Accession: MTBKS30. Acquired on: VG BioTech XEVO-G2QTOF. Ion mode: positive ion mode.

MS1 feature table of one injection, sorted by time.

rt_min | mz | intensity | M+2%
12.80 | 243.887 | 3.2e2 | -
12.80 | 141.959 | 8.3e2 | -
12.80 | 117.960 | 7.3e2 | -
12.80 | 289.981 | 6.2e2 | -
12.80 | 186.956 | 3.2e2 | -
12.80 | 284.911 | 7.2e2 | -
12.80 | 125.987 | 6.0e2 | -
12.80 | 89.507 | 4.0e2 | -
12.80 | 285.909 | 3.2e2 | -
12.81 | 167.013 | 6.1e2 | -
12.81 | 203.977 | 5.2e2 | -
12.81 | 125.974 | 4.0e2 | -
12.81 | 228.976 | 3.8e2 | -
12.81 | 203.970 | 4.8e2 | -
12.81 | 258.910 | 3.2e2 | -
12.81 | 180.007 | 4.9e2 | -
12.81 | 160.983 | 4.3e2 | -
12.81 | 92.503 | 6.0e2 | -
12.81 | 136.063 | 3.7e2 | -
12.82 | 102.034 | 5.3e2 | -
12.82 | 149.991 | 3.6e2 | -
12.83 | 258.912 | 4.2e2 | -
12.83 | 165.980 | 4.9e2 | -
12.83 | 141.961 | 4.2e2 | -
12.83 | 148.061 | 3.5e2 | -
12.84 | 236.956 | 3.3e2 | -
12.85 | 125.964 | 4.1e2 | -
12.85 | 109.520 | 3.9e2 | -
12.85 | 142.992 | 6.2e2 | -
12.86 | 108.962 | 3.6e2 | -
12.86 | 130.008 | 6.9e2 | -
12.86 | 142.991 | 5.4e2 | -
12.86 | 224.992 | 4.4e2 | -
12.86 | 178.991 | 8.6e2 | -
12.87 | 180.003 | 3.8e2 | -
12.87 | 163.041 | 3.2e2 | -
12.87 | 183.963 | 3.6e2 | -
12.87 | 154.968 | 5.1e2 | -
12.87 | 141.960 | 5.1e2 | -
12.88 | 149.988 | 8.6e2 | -
12.88 | 91.506 | 5.0e2 | -
12.88 | 102.014 | 3.3e2 | -
12.88 | 140.951 | 4.8e2 | -
12.88 | 125.964 | 4.1e2 | -
12.88 | 241.882 | 3.2e2 | -
12.88 | 181.978 | 3.2e2 | -
12.88 | 130.010 | 7.7e2 | -
12.88 | 89.507 | 4.3e2 | -
12.88 | 113.963 | 3.4e2 | -
12.88 | 224.989 | 4.1e2 | -
12.88 | 143.039 | 3.8e2 | -
12.89 | 176.953 | 6.0e2 | -
12.89 | 143.042 | 4.3e2 | -
12.89 | 256.919 | 5.0e2 | -
12.89 | 172.955 | 7.6e2 | -
12.90 | 284.915 | 5.2e2 | -
12.90 | 182.988 | 4.9e2 | -
12.92 | 249.913 | 7.4e2 | -
12.92 | 354.839 | 4.9e2 | -
12.92 | 353.832 | 3.5e2 | -
12.92 | 284.911 | 6.0e2 | -
12.92 | 258.887 | 3.9e2 | -
12.92 | 258.913 | 3.9e2 | -
12.92 | 147.933 | 3.8e2 | -
12.93 | 160.983 | 4.9e2 | -
12.93 | 341.814 | 3.5e2 | -
12.93 | 113.965 | 5.4e2 | -
12.93 | 223.986 | 6.9e2 | -
12.93 | 154.967 | 5.6e2 | -
12.93 | 111.520 | 4.3e2 | -
12.93 | 253.910 | 3.6e2 | -
12.94 | 253.905 | 3.5e2 | -
12.94 | 156.992 | 4.4e2 | -
12.94 | 255.921 | 3.6e2 | -
12.94 | 284.908 | 4.3e2 | -
12.94 | 140.954 | 4.3e2 | -
12.95 | 243.884 | 3.9e2 | -
12.95 | 143.041 | 4.6e2 | -
12.95 | 186.979 | 4.2e2 | -
12.95 | 130.008 | 6.1e2 | -
12.95 | 171.994 | 4.2e2 | -
12.95 | 146.981 | 4.1e2 | -
12.95 | 141.982 | 3.3e2 | -
12.95 | 144.983 | 7.0e2 | -
12.95 | 113.017 | 4.1e2 | -
12.96 | 149.988 | 6.3e2 | -
12.96 | 111.522 | 6.0e2 | -
12.96 | 90.507 | 5.5e2 | -
12.96 | 223.990 | 5.3e2 | -
12.96 | 213.889 | 3.7e2 | -
12.96 | 242.887 | 4.1e2 | -
12.96 | 171.990 | 4.8e2 | -
12.97 | 199.990 | 3.7e2 | -
12.97 | 242.891 | 5.5e2 | -
12.97 | 143.960 | 3.7e2 | -
12.97 | 169.968 | 8.0e2 | -
12.97 | 183.994 | 3.5e2 | -
12.97 | 283.916 | 4.0e2 | -
12.98 | 102.014 | 3.8e2 | -
12.98 | 178.990 | 3.7e2 | -
12.98 | 125.965 | 3.3e2 | -
12.98 | 130.010 | 4.1e2 | -
12.98 | 146.980 | 3.4e2 | -
13.00 | 110.521 | 6.5e2 | -
13.00 | 98.512 | 6.5e2 | -
13.00 | 186.982 | 5.3e2 | -
13.00 | 181.975 | 5.0e2 | -
13.01 | 169.961 | 4.8e2 | -
13.01 | 140.995 | 3.8e2 | -
13.01 | 109.022 | 3.4e2 | -
13.01 | 193.932 | 3.4e2 | -
13.01 | 141.983 | 3.4e2 | -
13.02 | 172.957 | 3.5e2 | -
13.02 | 158.004 | 8.6e2 | -
13.02 | 159.967 | 4.2e2 | -
13.02 | 143.962 | 3.6e2 | -
13.03 | 97.969 | 4.0e2 | -
13.03 | 109.021 | 3.7e2 | -
13.03 | 186.985 | 3.7e2 | -
13.03 | 137.989 | 3.3e2 | -
13.03 | 140.955 | 3.1e2 | -
13.04 | 199.989 | 6.0e2 | -
13.04 | 183.987 | 4.2e2 | -
13.05 | 186.982 | 5.3e2 | -
13.05 | 130.008 | 3.9e2 | -
13.05 | 90.507 | 4.5e2 | -
13.06 | 111.984 | 4.2e2 | -
13.06 | 193.932 | 4.0e2 | -
13.06 | 169.965 | 7.4e2 | -
13.06 | 143.958 | 4.0e2 | -
13.06 | 183.989 | 3.7e2 | -
13.06 | 171.988 | 3.6e2 | -
13.07 | 159.969 | 5.7e2 | -
13.07 | 156.969 | 4.6e2 | -
13.07 | 149.986 | 3.2e2 | -
13.07 | 159.965 | 6.1e2 | -
13.07 | 223.988 | 4.2e2 | -
13.07 | 139.961 | 3.4e2 | -
13.08 | 156.966 | 5.5e2 | -
13.08 | 157.998 | 4.3e2 | -
13.09 | 241.883 | 5.1e2 | -
13.09 | 110.524 | 3.9e2 | -
13.09 | 142.958 | 4.2e2 | -
13.10 | 139.963 | 4.5e2 | -
13.10 | 183.992 | 3.3e2 | -
13.10 | 96.964 | 3.7e2 | -
13.11 | 169.980 | 7.7e2 | -
13.11 | 154.966 | 6.9e2 | -
13.11 | 186.978 | 3.7e2 | -
13.11 | 172.957 | 3.3e2 | -
13.12 | 156.964 | 4.1e2 | -
13.12 | 186.986 | 3.5e2 | -
13.12 | 241.891 | 3.3e2 | -
13.13 | 139.990 | 3.8e2 | -
13.13 | 130.011 | 3.3e2 | -
13.13 | 195.995 | 5.1e2 | -
13.13 | 241.881 | 3.4e2 | -
13.13 | 258.888 | 4.2e2 | -
13.13 | 110.523 | 4.9e2 | -
13.13 | 114.971 | 3.2e2 | -
13.14 | 178.991 | 3.9e2 | -
13.14 | 183.988 | 3.8e2 | -
13.14 | 130.007 | 4.0e2 | -
13.15 | 182.960 | 5.0e2 | -
13.16 | 159.965 | 6.8e2 | -
13.16 | 183.988 | 3.4e2 | -
13.16 | 169.964 | 3.9e2 | -
13.16 | 182.962 | 5.6e2 | -
13.17 | 199.987 | 4.0e2 | -
13.17 | 142.962 | 6.2e2 | -
13.17 | 195.994 | 3.6e2 | -
13.17 | 130.007 | 4.0e2 | -
13.17 | 193.930 | 3.6e2 | -
13.18 | 199.991 | 6.4e2 | -
13.18 | 159.967 | 7.0e2 | -
13.18 | 186.982 | 3.7e2 | -
13.18 | 98.513 | 3.8e2 | -
13.19 | 241.885 | 3.5e2 | -
13.19 | 143.960 | 6.1e2 | -
13.20 | 202.952 | 8.6e2 | -
13.20 | 114.972 | 3.4e2 | -
13.20 | 156.967 | 7.0e2 | -
13.20 | 199.988 | 4.6e2 | -
13.20 | 154.972 | 3.3e2 | -
13.20 | 142.961 | 5.2e2 | -
13.21 | 159.966 | 7.6e2 | -
13.21 | 199.992 | 3.7e2 | -
13.21 | 142.959 | 6.2e2 | -
13.22 | 154.968 | 4.8e2 | -
13.22 | 202.949 | 5.9e2 | -
13.22 | 258.885 | 4.7e2 | -
13.22 | 169.966 | 3.4e2 | -
13.23 | 159.964 | 6.8e2 | -
13.23 | 130.007 | 3.2e2 | -
13.23 | 183.989 | 3.2e2 | -
13.23 | 186.986 | 3.8e2 | -
13.23 | 241.886 | 3.3e2 | -
13.24 | 202.953 | 7.2e2 | -
13.24 | 114.972 | 3.6e2 | -
13.25 | 154.967 | 3.8e2 | -
13.25 | 145.931 | 3.2e2 | -
13.26 | 142.961 | 4.8e2 | -
13.26 | 193.931 | 3.9e2 | -
13.26 | 184.987 | 8.3e2 | -
13.26 | 182.964 | 4.4e2 | -
13.26 | 199.989 | 5.1e2 | -
13.26 | 154.967 | 4.1e2 | -
13.27 | 154.969 | 4.0e2 | -
13.27 | 156.970 | 3.1e2 | -
13.28 | 135.945 | 4.3e2 | -
13.28 | 163.940 | 3.5e2 | -
13.29 | 182.960 | 3.5e2 | -
13.31 | 163.942 | 3.2e2 | -
13.31 | 184.987 | 7.2e2 | -
13.31 | 184.986 | 6.7e2 | -
13.32 | 117.934 | 3.5e2 | -
13.32 | 114.969 | 3.6e2 | -
13.32 | 154.993 | 5.6e2 | -
13.32 | 199.990 | 3.7e2 | -
13.33 | 169.969 | 5.4e2 | -
13.33 | 145.955 | 3.6e2 | -
13.33 | 159.968 | 8.6e2 | -
13.33 | 163.944 | 3.8e2 | -
13.34 | 98.511 | 3.5e2 | -
13.34 | 258.887 | 4.1e2 | -
13.35 | 145.927 | 3.6e2 | -
13.35 | 142.964 | 4.7e2 | -
13.37 | 139.962 | 6.0e2 | -
13.37 | 142.961 | 5.6e2 | -
13.37 | 154.966 | 4.0e2 | -
13.37 | 169.982 | 4.1e2 | -
13.37 | 202.953 | 3.3e2 | -
13.38 | 145.930 | 4.9e2 | -
13.38 | 154.991 | 5.2e2 | -
13.38 | 96.961 | 6.6e2 | -
13.38 | 139.964 | 6.8e2 | -
13.38 | 258.888 | 3.9e2 | -
13.38 | 89.507 | 3.4e2 | -
13.39 | 143.959 | 7.1e2 | -
13.40 | 182.959 | 3.8e2 | -
13.40 | 145.955 | 3.5e2 | -
13.41 | 156.964 | 3.9e2 | -
13.41 | 159.961 | 3.8e2 | -
13.41 | 258.886 | 3.9e2 | -
13.42 | 142.961 | 6.0e2 | -
13.42 | 182.962 | 4.8e2 | -
13.42 | 154.965 | 3.4e2 | -
13.42 | 159.972 | 5.3e2 | -
13.44 | 142.958 | 5.0e2 | -
13.44 | 118.948 | 3.6e2 | -
13.44 | 111.020 | 3.5e2 | -
13.45 | 97.969 | 8.0e2 | -
13.45 | 184.986 | 5.6e2 | -
13.45 | 163.945 | 4.6e2 | -
13.45 | 186.981 | 4.8e2 | -
13.46 | 169.974 | 3.2e2 | -
13.46 | 143.960 | 7.0e2 | -
13.46 | 159.968 | 8.5e2 | -
13.46 | 158.005 | 3.4e2 | -
13.47 | 156.968 | 4.2e2 | -
13.47 | 139.960 | 3.7e2 | -
13.48 | 169.977 | 3.7e2 | -
13.48 | 182.963 | 4.2e2 | -
13.48 | 258.888 | 3.9e2 | -
13.48 | 187.961 | 3.2e2 | -
13.49 | 145.954 | 4.1e2 | -
13.49 | 145.930 | 5.1e2 | -
13.50 | 158.004 | 4.6e2 | -
13.53 | 89.938 | 3.3e2 | -
13.53 | 110.021 | 3.5e2 | -
13.54 | 159.963 | 4.4e2 | -
13.54 | 142.964 | 4.8e2 | -
13.54 | 146.937 | 4.4e2 | -
13.54 | 97.966 | 3.4e2 | -
13.55 | 187.961 | 3.4e2 | -
13.55 | 139.964 | 7.6e2 | -
13.58 | 117.935 | 6.6e2 | -
13.59 | 142.964 | 5.1e2 | -
13.60 | 107.951 | 5.1e2 | -
13.61 | 136.953 | 5.0e2 | -
13.61 | 139.967 | 6.5e2 | -
13.62 | 146.938 | 5.5e2 | -
13.62 | 182.962 | 3.5e2 | -
13.62 | 143.963 | 4.3e2 | -
13.63 | 146.942 | 3.9e2 | -
13.64 | 184.984 | 3.8e2 | -
13.64 | 117.935 | 5.7e2 | -
13.64 | 143.963 | 5.1e2 | -
13.65 | 145.930 | 4.9e2 | -
13.65 | 143.956 | 4.3e2 | -
13.65 | 184.987 | 4.8e2 | -
13.66 | 142.961 | 7.0e2 | -
13.66 | 136.957 | 3.9e2 | -
13.67 | 143.960 | 7.0e2 | -
13.68 | 145.956 | 3.2e2 | -
13.69 | 97.969 | 7.3e2 | -
13.69 | 142.965 | 4.5e2 | -
13.70 | 158.004 | 3.5e2 | -
13.70 | 145.930 | 4.9e2 | -
13.71 | 163.941 | 8.1e2 | -
13.71 | 159.963 | 4.4e2 | -
13.72 | 117.933 | 4.2e2 | -
13.72 | 187.965 | 3.6e2 | -
13.73 | 139.966 | 5.2e2 | -
13.73 | 184.985 | 4.8e2 | -
13.74 | 136.951 | 3.8e2 | -
13.74 | 164.948 | 3.5e2 | -
13.75 | 136.952 | 3.8e2 | -
13.75 | 145.926 | 4.1e2 | -
13.76 | 117.934 | 6.0e2 | -
13.77 | 184.986 | 4.7e2 | -
13.78 | 146.938 | 6.6e2 | -
13.78 | 136.954 | 6.3e2 | -
13.79 | 164.948 | 5.0e2 | -
13.81 | 182.961 | 3.3e2 | -
13.82 | 142.965 | 4.4e2 | -
13.84 | 96.961 | 3.2e2 | -
13.86 | 107.952 | 4.2e2 | -
13.86 | 145.955 | 3.2e2 | -
13.87 | 146.938 | 7.4e2 | -
13.87 | 164.949 | 3.7e2 | -
13.87 | 184.986 | 3.7e2 | -
13.88 | 143.959 | 8.6e2 | -
13.88 | 142.960 | 6.0e2 | -
13.89 | 146.935 | 5.4e2 | -
13.89 | 142.965 | 4.2e2 | -
13.90 | 97.967 | 4.7e2 | -
13.91 | 136.953 | 5.8e2 | -
13.93 | 142.963 | 5.4e2 | -
13.94 | 97.969 | 6.8e2 | -
13.94 | 159.974 | 4.9e2 | -
13.94 | 164.948 | 4.2e2 | -
13.95 | 117.935 | 6.5e2 | -
13.95 | 143.959 | 5.4e2 | -
13.95 | 100.934 | 3.3e2 | -
13.98 | 143.961 | 6.8e2 | -
13.98 | 146.938 | 7.1e2 | -
13.98 | 163.938 | 6.7e2 | -
13.99 | 97.970 | 4.7e2 | -
13.99 | 145.933 | 4.5e2 | -
13.99 | 139.964 | 7.2e2 | -
14.01 | 164.947 | 3.2e2 | -
14.02 | 163.945 | 3.7e2 | -
14.04 | 182.964 | 3.4e2 | -
14.04 | 143.962 | 5.5e2 | -
14.04 | 107.951 | 4.7e2 | -
14.08 | 164.946 | 4.5e2 | -
14.09 | 159.967 | 7.6e2 | 28
14.09 | 97.971 | 3.4e2 | -
14.09 | 182.985 | 7.5e2 | -
14.09 | 158.005 | 3.3e2 | -
14.10 | 143.959 | 6.7e2 | -
14.10 | 139.967 | 4.6e2 | -
14.11 | 184.987 | 3.1e2 | -
14.12 | 146.938 | 5.6e2 | -
14.13 | 143.964 | 3.9e2 | -
14.13 | 164.952 | 3.4e2 | -
14.15 | 139.964 | 4.2e2 | -
14.17 | 182.984 | 6.1e2 | -
14.17 | 143.962 | 3.3e2 | -
14.17 | 146.940 | 3.3e2 | -
14.18 | 184.986 | 4.0e2 | -
14.18 | 142.960 | 5.4e2 | -
14.19 | 145.928 | 5.4e2 | -
14.19 | 139.966 | 4.8e2 | -
14.19 | 107.953 | 3.9e2 | -
14.19 | 136.951 | 4.1e2 | -
14.20 | 96.961 | 3.4e2 | -
14.21 | 136.954 | 3.6e2 | -
14.21 | 146.937 | 3.6e2 | -
14.22 | 139.963 | 3.9e2 | -
14.25 | 142.961 | 3.6e2 | -
14.26 | 143.963 | 3.8e2 | -
14.26 | 146.939 | 3.3e2 | -
14.27 | 136.951 | 4.2e2 | -
14.27 | 159.971 | 6.7e2 | -
14.29 | 97.967 | 3.3e2 | -
14.29 | 184.987 | 3.3e2 | -
14.30 | 182.985 | 7.6e2 | -
14.30 | 142.962 | 4.4e2 | -
14.30 | 128.956 | 4.3e2 | -
14.30 | 107.951 | 5.2e2 | -
14.32 | 143.958 | 5.2e2 | -
14.33 | 182.986 | 6.0e2 | -
14.33 | 158.002 | 4.0e2 | -
14.34 | 159.968 | 7.5e2 | -
14.34 | 146.938 | 4.5e2 | -
14.34 | 182.963 | 3.2e2 | -
14.34 | 146.940 | 3.6e2 | -
14.35 | 139.965 | 3.8e2 | -
14.35 | 184.985 | 3.6e2 | -
14.35 | 159.971 | 4.6e2 | -
14.37 | 145.930 | 6.5e2 | -
14.37 | 97.970 | 4.6e2 | -
14.37 | 158.003 | 3.1e2 | -
14.38 | 142.963 | 3.5e2 | -
14.39 | 159.966 | 5.0e2 | -
14.40 | 182.987 | 5.1e2 | -
14.42 | 107.951 | 4.6e2 | -
14.42 | 136.949 | 3.5e2 | -
